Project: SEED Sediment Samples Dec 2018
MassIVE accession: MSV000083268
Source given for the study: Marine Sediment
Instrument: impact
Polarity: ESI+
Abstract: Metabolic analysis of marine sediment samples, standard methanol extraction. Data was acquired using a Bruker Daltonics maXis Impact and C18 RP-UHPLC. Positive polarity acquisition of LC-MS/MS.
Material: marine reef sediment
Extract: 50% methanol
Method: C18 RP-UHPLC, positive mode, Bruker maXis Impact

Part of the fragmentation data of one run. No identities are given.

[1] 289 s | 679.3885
mass_to_charge = [679.3856, 199.1323, 160.0778, 215.1273, 489.2024, 200.1344, 676.3809, 133.0880, 677.3740, 545.1636, 527.1435, 507.2865, 467.2165, 533.1587]
relInt = [1000, 94, 47, 25, 21, 20, 19, 17, 14, 12, 11, 10, 10, 10]

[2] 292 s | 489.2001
mass_to_charge = [489.2011, 121.0769, 143.1067]
relInt = [1000, 47, 40]

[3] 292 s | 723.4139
mass_to_charge = [723.4166, 199.1335, 215.1268, 133.0844, 720.4016, 160.0770, 200.1351, 259.1538]
relInt = [1000, 158, 37, 17, 15, 14, 13, 12]

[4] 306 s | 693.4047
mass_to_charge = [693.4039, 213.1473, 691.3917, 239.1637, 265.1424, 581.3242]
relInt = [1000, 97, 23, 14, 12, 12]

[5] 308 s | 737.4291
mass_to_charge = [737.4285, 213.1474, 351.2044, 413.1745, 431.1843, 735.4124, 695.3814, 89.0583, 432.1858, 80.9480]
relInt = [1000, 108, 65, 59, 38, 26, 23, 14, 13, 12]

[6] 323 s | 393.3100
mass_to_charge = [266.2477, 375.2997, 393.3105, 267.2518, 376.3030, 231.2117, 249.2223, 357.2912, 109.1025, 149.1312, 81.0690, 135.1145, 133.0982, 305.2205, 95.0838, 238.2517, 377.3112, 121.1024, 107.0866, 161.1355, 147.1143, 109.0630]
relInt = [1000, 547, 543, 145, 110, 76, 65, 63, 56, 51, 44, 44, 41, 40, 37, 37, 36, 34, 32, 30, 28, 27]

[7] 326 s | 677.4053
mass_to_charge = [677.4099, 675.3915, 674.3839, 157.1199, 406.8934, 197.0767]
relInt = [1000, 452, 28, 24, 21, 19]

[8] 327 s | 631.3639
mass_to_charge = [631.3629, 239.1618, 241.1801, 225.1831, 158.9630, 133.0870, 226.1870, 628.8671]
relInt = [1000, 654, 509, 471, 269, 231, 190, 172]

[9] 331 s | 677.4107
mass_to_charge = [677.4070, 674.3992, 675.4075, 603.3593, 449.2289, 509.3577, 285.1699, 284.1663, 604.3562, 137.1334, 450.2084, 508.3613, 602.3702, 138.1340, 455.3448, 154.1574, 448.2175, 148.0395, 166.0504, 437.3192, 355.2064, 302.1891]
relInt = [1000, 924, 297, 222, 198, 150, 133, 129, 123, 120, 112, 111, 104, 103, 98, 96, 79, 72, 72, 61, 60, 52]

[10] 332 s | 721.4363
mass_to_charge = [721.4328, 718.3700, 719.4056, 321.2477, 133.0890]
relInt = [1000, 39, 38, 29, 24]

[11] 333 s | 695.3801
mass_to_charge = [695.3762, 241.1763, 692.4860, 693.3884, 693.5084]
relInt = [1000, 36, 25, 23, 20]

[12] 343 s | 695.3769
mass_to_charge = [695.3773, 323.2614, 133.0852, 692.4546, 89.0577, 324.2588, 377.1880, 693.4030]
relInt = [1000, 160, 42, 36, 35, 33, 23, 20]

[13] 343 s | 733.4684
mass_to_charge = [733.4700, 377.1858, 323.2601, 731.4589, 730.4426, 378.1855, 324.2654, 730.9347]
relInt = [1000, 125, 104, 91, 34, 20, 15, 14]

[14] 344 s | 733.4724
mass_to_charge = [733.4702, 731.4526, 323.2587, 730.4503, 324.2644, 377.1860, 325.2591, 177.1087]
relInt = [1000, 95, 82, 55, 25, 13, 10, 10]

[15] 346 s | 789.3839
mass_to_charge = [789.3850, 767.4092, 787.4130, 786.3829, 337.2430, 786.8752]
relInt = [1000, 11, 9, 6, 6, 6]

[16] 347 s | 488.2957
mass_to_charge = [488.2952, 323.2600, 265.0768, 486.7904, 279.2296, 81.0686, 107.0868, 486.2765, 125.0942, 321.1173, 412.1812]
relInt = [1000, 383, 214, 146, 122, 109, 94, 80, 74, 69, 69]

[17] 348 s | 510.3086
mass_to_charge = [510.3062, 323.2571, 508.2974, 324.2595, 508.7935, 337.2411, 279.2317, 107.0843]
relInt = [1000, 266, 140, 92, 72, 68, 67, 49]

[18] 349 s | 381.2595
mass_to_charge = [381.2609, 171.0618, 173.0781, 149.0231, 172.0648, 284.1619, 137.1329, 148.0377, 121.0287, 174.0824]
relInt = [1000, 375, 90, 39, 16, 14, 12, 8, 7, 5]

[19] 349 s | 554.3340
mass_to_charge = [554.3340, 323.2610, 552.3188, 552.8243, 279.2340, 324.2632]
relInt = [1000, 248, 185, 100, 75, 69]

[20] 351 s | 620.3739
mass_to_charge = [540.0045, 477.9909, 558.0186, 393.9722, 475.9954, 455.9877, 415.9729, 413.9740, 331.9533, 351.9596, 620.3706, 541.0143, 289.9455, 269.9370, 352.9439, 478.9888, 395.9638, 333.9498, 291.9366, 329.9572, 125.9919, 373.9626]
relInt = [1000, 401, 355, 202, 199, 176, 141, 134, 104, 95, 89, 82, 80, 66, 61, 52, 50, 49, 46, 46, 45, 45]

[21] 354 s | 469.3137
mass_to_charge = [469.3138, 259.1154, 171.0633, 261.1287, 173.0784, 260.1195, 467.2999, 401.2159, 365.2643, 321.2412, 366.2686, 262.1275, 402.2248, 129.0546, 127.0359, 185.1532, 351.1979]
relInt = [1000, 467, 78, 51, 46, 41, 40, 34, 21, 13, 11, 10, 10, 9, 9, 8, 8]

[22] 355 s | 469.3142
mass_to_charge = [469.3136, 259.1152, 171.0627, 215.0897, 261.1300, 260.1177, 173.0774, 217.1048, 321.2414, 365.2650, 467.2993, 363.2481, 127.0342, 129.0488, 216.0902, 366.2749]
relInt = [1000, 425, 82, 75, 62, 54, 36, 20, 15, 14, 13, 10, 7, 7, 7, 7]

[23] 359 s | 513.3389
mass_to_charge = [513.3405, 259.1130, 511.3210, 261.1291, 510.3097, 510.8106, 303.1409, 215.0882, 260.1185, 262.1347, 171.0586, 453.3141]
relInt = [1000, 389, 179, 121, 109, 83, 67, 50, 36, 35, 29, 22]

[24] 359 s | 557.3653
mass_to_charge = [557.3657, 555.3493, 554.8392, 259.1133, 554.3353, 303.1402, 215.0862, 347.1724, 173.0738, 217.1076, 261.1311, 199.1343, 321.2405, 497.3390]
relInt = [1000, 599, 196, 172, 143, 130, 83, 55, 41, 30, 30, 30, 26, 21]

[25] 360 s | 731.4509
mass_to_charge = [731.4552, 729.4385, 728.4275, 323.2539, 185.1511, 89.0596, 199.1337, 133.0838]
relInt = [1000, 133, 84, 74, 70, 46, 41, 39]

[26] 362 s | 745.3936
mass_to_charge = [745.3933, 723.4001]
relInt = [1000, 6]

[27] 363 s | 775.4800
mass_to_charge = [775.4824, 323.2587, 772.4500, 773.4457, 133.0849, 321.2423, 89.0583, 685.6573]
relInt = [1000, 147, 105, 95, 73, 59, 35, 32]

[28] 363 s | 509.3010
mass_to_charge = [509.3012, 295.2218, 339.2546, 323.2536, 287.0607, 321.2358, 340.2536, 506.2890, 278.2175, 165.1259, 166.0825, 147.1176, 95.0838, 89.0602]
relInt = [1000, 110, 102, 70, 51, 47, 44, 44, 43, 43, 41, 37, 35, 32]

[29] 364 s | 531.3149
mass_to_charge = [531.3129, 339.2537, 277.2136, 295.2256, 109.1016, 165.1278, 149.0229, 340.2510]
relInt = [1000, 97, 88, 87, 50, 46, 42, 40]

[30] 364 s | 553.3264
mass_to_charge = [553.3259, 295.2236, 551.3151, 323.2550, 324.2643, 277.2151, 321.2397, 133.0839, 109.1018, 550.8236, 278.2202, 339.2517, 551.8235]
relInt = [1000, 97, 96, 80, 69, 53, 46, 46, 41, 40, 40, 38, 38]

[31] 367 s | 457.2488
mass_to_charge = [457.2490, 413.1873, 414.1870, 427.2025, 261.1324, 415.1921]
relInt = [1000, 100, 31, 15, 7, 5]

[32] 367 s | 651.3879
mass_to_charge = [651.3890, 648.3737, 649.3874, 226.9526, 262.9210]
relInt = [1000, 51, 41, 36, 35]

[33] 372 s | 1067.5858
mass_to_charge = [1067.5857, 602.3598, 466.2320, 748.4048, 302.1761, 448.2231, 603.3633, 766.4166, 902.5477, 449.2127, 301.1959, 749.4109, 601.3792, 300.2101, 137.1327, 767.4191, 467.2350, 303.1752, 903.5358, 604.3649, 584.3516, 904.5386]
relInt = [1000, 207, 79, 77, 70, 67, 61, 54, 48, 36, 34, 33, 30, 29, 23, 22, 22, 20, 18, 17, 16, 14]

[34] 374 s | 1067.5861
mass_to_charge = [1067.5861, 602.3614, 466.2316, 302.1755, 448.2238, 766.4258, 748.4037, 902.5448, 603.3636, 767.4223, 301.1902, 154.1588, 601.3735, 137.1295, 749.4134, 584.3528, 467.2345, 300.2116, 449.2055, 903.5505, 750.4170, 284.1621]
relInt = [1000, 178, 94, 93, 91, 70, 67, 58, 48, 45, 44, 40, 34, 33, 31, 28, 27, 26, 25, 23, 21, 20]

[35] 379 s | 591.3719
mass_to_charge = [591.3685, 589.3386, 89.0585, 357.1493, 137.1321, 200.9536, 533.1217]
relInt = [1000, 50, 42, 39, 35, 28, 28]

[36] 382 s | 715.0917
mass_to_charge = [715.0883, 307.2623, 713.0808, 713.4131, 670.7257, 671.0639, 133.0852, 308.2664, 569.3198, 95.0828, 89.0576, 671.3965, 481.2585, 437.2321, 613.3448, 309.2697, 700.7599, 438.2455, 177.1109, 599.6495, 685.3967, 109.1019]
relInt = [1000, 158, 58, 58, 57, 55, 39, 35, 33, 31, 28, 27, 23, 22, 20, 20, 17, 17, 17, 16, 16, 16]

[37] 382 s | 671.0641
mass_to_charge = [671.0616, 307.2625, 133.0857, 669.3965, 89.0583, 669.0610, 308.2659, 668.7178, 652.3834, 627.0295, 177.1124, 525.2870, 437.2394, 613.3403, 651.8762, 95.0859, 263.2385, 121.0998, 627.3657, 668.3898, 482.2642, 619.3649]
relInt = [1000, 170, 69, 57, 53, 50, 46, 44, 41, 40, 37, 37, 33, 29, 28, 24, 24, 23, 22, 21, 20, 19]

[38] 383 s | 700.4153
mass_to_charge = [700.4121, 307.2623, 656.3854, 133.0841, 698.4067, 308.2636, 656.0524, 685.3973, 698.0612, 89.0578, 437.2322, 427.1988, 177.1142, 656.7159, 698.7465, 525.2845, 263.2399, 613.3369, 95.0853, 481.2620, 569.3118, 663.1403]
relInt = [1000, 200, 63, 57, 55, 42, 40, 40, 37, 35, 32, 28, 27, 26, 25, 22, 22, 21, 20, 20, 19, 17]

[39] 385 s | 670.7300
mass_to_charge = [670.7282, 307.2612, 652.1260, 652.3832, 133.0848, 668.7264, 308.2665, 641.1272, 177.1128, 437.2426, 640.8688, 651.8655, 137.1311, 625.3468, 525.2890, 669.0471, 627.7061, 481.2743, 569.3113, 95.0861, 89.0604, 262.9208]
relInt = [1000, 252, 108, 63, 59, 57, 50, 46, 45, 45, 39, 38, 35, 35, 33, 32, 32, 31, 31, 29, 29, 29]

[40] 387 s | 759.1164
mass_to_charge = [759.1144, 307.2611, 715.0888, 701.3983, 133.0857, 714.7511, 757.4440, 756.7720, 87.0446, 702.4047, 89.0576, 140.0674, 437.2362, 715.4120, 757.1185, 226.9537, 158.9624, 669.3702, 755.4349, 221.1383, 755.7625, 740.4265]
relInt = [1000, 170, 120, 105, 99, 74, 58, 58, 57, 52, 51, 51, 45, 41, 37, 37, 35, 35, 27, 27, 27, 25]

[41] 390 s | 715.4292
mass_to_charge = [715.4275, 307.2601, 133.0835, 89.0589, 690.3994, 690.0656, 177.1104, 308.2599, 712.4161, 690.7418, 713.4222, 712.9232, 525.2874, 569.3101, 658.3768, 649.3818, 109.0999, 87.0427, 691.0773, 95.0851, 437.2347, 649.8969]
relInt = [1000, 123, 39, 23, 20, 19, 19, 19, 16, 14, 12, 10, 9, 9, 7, 6, 6, 6, 6, 5, 5, 5]

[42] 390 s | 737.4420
mass_to_charge = [737.4396, 307.2605, 734.4293, 133.0842, 734.0934, 734.7619, 308.2630, 89.0583, 177.1099, 735.0985, 690.3970, 734.9318, 525.2828, 671.4036, 719.4209, 134.0854, 735.4375, 569.3181, 95.0845, 427.1896, 87.0416, 481.2539]
relInt = [1000, 109, 60, 47, 28, 27, 23, 19, 18, 15, 9, 8, 7, 7, 7, 7, 6, 6, 6, 6, 6, 5]

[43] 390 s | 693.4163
mass_to_charge = [693.4142, 690.4029, 307.2592, 690.0678, 690.7372, 691.0728, 133.0842, 691.4036, 308.2633, 646.3788, 646.0416, 675.3930, 177.1090, 89.0585, 690.9088, 646.7116, 675.7279, 95.0821, 525.2842, 109.0992, 263.2334, 99.0428]
relInt = [1000, 205, 127, 118, 113, 74, 45, 35, 28, 26, 21, 20, 18, 17, 15, 15, 14, 9, 8, 8, 7, 7]

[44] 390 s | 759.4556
mass_to_charge = [759.4531, 307.2599, 133.0841, 308.2625, 89.0586, 177.1093, 756.4418, 693.4168, 756.9502, 693.9208, 757.4408, 734.0930, 525.2859, 263.2340, 734.4336, 569.3055]
relInt = [1000, 121, 43, 29, 18, 17, 14, 12, 11, 9, 7, 7, 6, 6, 6, 5]

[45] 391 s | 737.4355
mass_to_charge = [737.4321, 307.2567, 734.4224, 133.0826, 308.2602, 89.0570, 734.7531, 177.1086, 734.0865, 734.9250, 735.4244, 735.0913, 671.3953, 81.0680, 690.3920, 109.0979, 263.2302, 245.2207, 95.0825, 123.1138, 671.8928, 690.7269]
relInt = [1000, 145, 48, 42, 33, 24, 20, 19, 18, 15, 14, 14, 10, 8, 7, 7, 6, 6, 6, 6, 6, 5]

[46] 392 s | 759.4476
mass_to_charge = [759.4451, 307.2567, 133.0827, 308.2594, 177.1077, 89.0572, 756.9398, 756.4386, 757.4383, 693.4065, 693.9065, 309.2688, 263.2310, 245.2212, 109.0978, 525.2775, 95.0826]
relInt = [1000, 146, 40, 31, 22, 21, 20, 15, 10, 9, 7, 7, 7, 6, 6, 6, 5]

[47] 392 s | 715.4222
mass_to_charge = [715.4200, 307.2568, 133.0826, 308.2605, 712.4105, 89.0576, 690.3960, 177.1087, 712.9163, 690.0621, 690.7294, 713.4135, 95.0835, 263.2297, 109.0979, 245.2203, 221.1326, 81.0671, 123.1126, 393.2029]
relInt = [1000, 157, 43, 37, 26, 25, 23, 18, 16, 13, 12, 11, 8, 6, 6, 6, 6, 5, 5, 5]

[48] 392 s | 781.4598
mass_to_charge = [781.4578, 307.2567, 133.0832, 308.2599, 778.4513, 89.0573, 715.4183, 778.9503, 177.1084, 715.9188, 779.4484, 778.1093, 95.0835, 309.2659, 779.9525, 525.2786]
relInt = [1000, 149, 43, 37, 25, 20, 18, 15, 15, 11, 11, 8, 6, 6, 6, 5]

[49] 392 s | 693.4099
mass_to_charge = [693.4069, 690.3956, 307.2565, 690.0606, 690.7308, 691.0640, 133.0825, 308.2601, 89.0574, 691.3984, 177.1070, 646.3669, 646.0350, 675.3859, 690.9011, 95.0826, 675.7241, 263.2318, 691.7356, 646.7020, 109.0982, 245.2219]
relInt = [1000, 204, 174, 108, 101, 64, 53, 44, 33, 27, 23, 23, 21, 15, 14, 14, 12, 9, 9, 9, 8, 8]

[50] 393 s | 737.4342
mass_to_charge = [737.4323, 307.2563, 734.4214, 133.0825, 734.7543, 734.0870, 308.2611, 89.0571, 735.0885, 177.1073, 735.4257, 734.9222, 671.3956, 690.3951, 690.0650, 671.9010, 95.0834, 690.7260, 245.2209, 309.2621, 719.4106, 87.0411]
relInt = [1000, 150, 90, 42, 41, 33, 32, 27, 23, 19, 18, 17, 10, 10, 9, 9, 8, 8, 7, 6, 6, 5]

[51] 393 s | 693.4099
mass_to_charge = [693.4070, 690.3956, 690.0603, 690.7303, 307.2567, 691.0646, 308.2599, 133.0822, 691.3983, 646.3691, 675.3865, 89.0578, 675.7196, 646.0346, 690.9025, 646.7036, 177.1085, 691.7292, 676.0596, 109.0971, 647.0325, 95.0823]
relInt = [1000, 406, 251, 240, 200, 108, 63, 60, 47, 46, 39, 33, 33, 30, 23, 17, 15, 15, 14, 13, 12, 10]

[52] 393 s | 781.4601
mass_to_charge = [781.4572, 307.2561, 133.0820, 308.2605, 778.4487, 89.0572, 778.1140, 715.4235, 177.1079, 779.4492, 778.7791, 778.9531, 715.9169, 779.1154, 263.2294, 525.2758, 716.4285]
relInt = [1000, 128, 35, 35, 32, 27, 18, 15, 15, 13, 13, 12, 11, 8, 6, 5, 5]

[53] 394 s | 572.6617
mass_to_charge = [572.6588, 307.2560, 133.0830, 570.6528, 89.0575, 569.3057, 308.2586, 570.9849, 306.2036, 525.2745, 177.1080, 328.2161, 556.3113, 437.2297, 284.1912, 305.1485, 262.1759, 481.2535, 81.0682, 393.2037, 556.5627, 101.0568]
relInt = [1000, 143, 70, 48, 45, 38, 30, 27, 24, 23, 22, 19, 19, 19, 18, 18, 17, 17, 17, 17, 13, 13]

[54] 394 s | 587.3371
mass_to_charge = [587.3345, 307.2565, 133.0834, 89.0575, 585.6625, 308.2589, 585.3290, 481.2500, 437.2255, 349.1736, 95.0821, 569.3057, 525.2775, 195.1189, 393.2017, 263.2309, 526.2819, 581.3041, 543.9823, 584.3488, 537.2781, 543.6440]
relInt = [1000, 167, 75, 57, 56, 40, 28, 24, 22, 21, 20, 20, 19, 18, 18, 18, 17, 16, 16, 16, 16, 15]

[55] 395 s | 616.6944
mass_to_charge = [616.6924, 307.2603, 539.9994, 133.0845, 615.0209, 477.9841, 89.0585, 572.6657, 614.6870, 573.0004, 558.0061, 413.9722, 393.9649, 475.9877, 308.2649, 177.1104, 569.3080, 481.2595, 415.9653, 455.9852, 525.2798, 573.3354]
relInt = [1000, 133, 111, 58, 37, 36, 35, 34, 29, 29, 29, 27, 23, 22, 21, 21, 21, 21, 20, 19, 19, 17]

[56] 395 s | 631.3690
mass_to_charge = [631.3668, 307.2597, 628.3732, 627.8790, 133.0837, 587.3436, 587.6722, 308.2635, 629.3618, 89.0584, 629.6967, 481.2587, 177.1090, 569.3120, 95.0825, 588.0116, 628.8781, 306.2079, 284.1901, 393.2028, 525.2825, 581.3086]
relInt = [1000, 121, 48, 48, 47, 47, 37, 35, 31, 28, 24, 23, 21, 20, 18, 16, 16, 15, 15, 14, 12, 12]

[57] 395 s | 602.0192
mass_to_charge = [602.0168, 307.2600, 600.3485, 133.0839, 89.0579, 308.2621, 481.2581, 557.9868, 437.2294, 177.1077, 600.0118, 109.0996, 284.1908, 525.2829, 306.2079, 262.1808, 599.0110, 558.3324, 558.6443, 245.2264]
relInt = [1000, 154, 64, 63, 39, 36, 36, 28, 26, 25, 24, 23, 20, 20, 20, 15, 15, 15, 13, 12]

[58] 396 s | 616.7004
mass_to_charge = [616.6988, 540.0068, 477.9897, 558.0203, 307.2647, 413.9748, 455.9875, 393.9710, 475.9988, 415.9720, 287.9464, 614.3581, 613.6929, 133.0857, 572.6675, 583.3449, 289.9423, 353.9451, 613.3469, 227.1978, 204.9701, 311.9489]
relInt = [1000, 603, 229, 196, 160, 106, 98, 96, 91, 63, 61, 57, 53, 43, 42, 42, 41, 40, 40, 37, 36, 36]

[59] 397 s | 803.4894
mass_to_charge = [803.4890, 307.2653, 213.1832, 737.4562, 800.4763, 133.0851, 308.2651, 737.9463, 801.4797, 177.1122, 738.4525, 89.0585, 128.9518, 799.4871, 158.9637, 95.0838, 801.0001, 299.1973, 715.4186, 801.9872, 226.9484, 101.0606]
relInt = [1000, 164, 63, 57, 38, 36, 32, 26, 25, 23, 21, 20, 14, 12, 11, 11, 10, 10, 9, 9, 8, 8]

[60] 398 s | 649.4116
mass_to_charge = [649.4132, 647.3756, 646.3813, 646.0447, 646.7202, 628.0300, 647.7122, 307.2609, 615.3561]
relInt = [1000, 93, 53, 45, 43, 35, 24, 21, 20]

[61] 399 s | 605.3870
mass_to_charge = [605.3870, 603.3497, 602.0252, 602.3693, 584.3386, 584.0175, 200.9523, 602.6856, 539.9808, 336.9326, 371.1643, 410.1556, 525.2940]
relInt = [1000, 106, 88, 68, 66, 58, 57, 48, 41, 38, 34, 31, 31]

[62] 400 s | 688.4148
mass_to_charge = [688.4112, 448.2275, 227.1981, 137.1326, 685.4055, 685.3849, 466.2372, 684.8932, 302.1935, 685.8932, 449.2403, 339.1642, 148.0406, 166.0476, 371.1604, 149.0245, 284.1661, 450.2201, 584.3660, 686.4078, 489.2321, 602.3506]
relInt = [1000, 202, 197, 123, 102, 94, 72, 65, 60, 59, 55, 52, 48, 48, 48, 48, 46, 44, 44, 44, 43, 43]

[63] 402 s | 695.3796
mass_to_charge = [693.4374, 307.2612, 695.3853, 137.1314, 448.2184, 149.0252, 302.1757, 166.0454, 138.1341, 284.1710, 154.1606, 148.0357, 602.3853, 81.0645, 158.9615, 89.0581, 200.9518, 264.2397, 693.0575, 617.3416, 226.9521]
relInt = [1000, 299, 197, 180, 174, 160, 126, 98, 93, 83, 81, 79, 76, 70, 67, 61, 61, 58, 58, 58, 57]
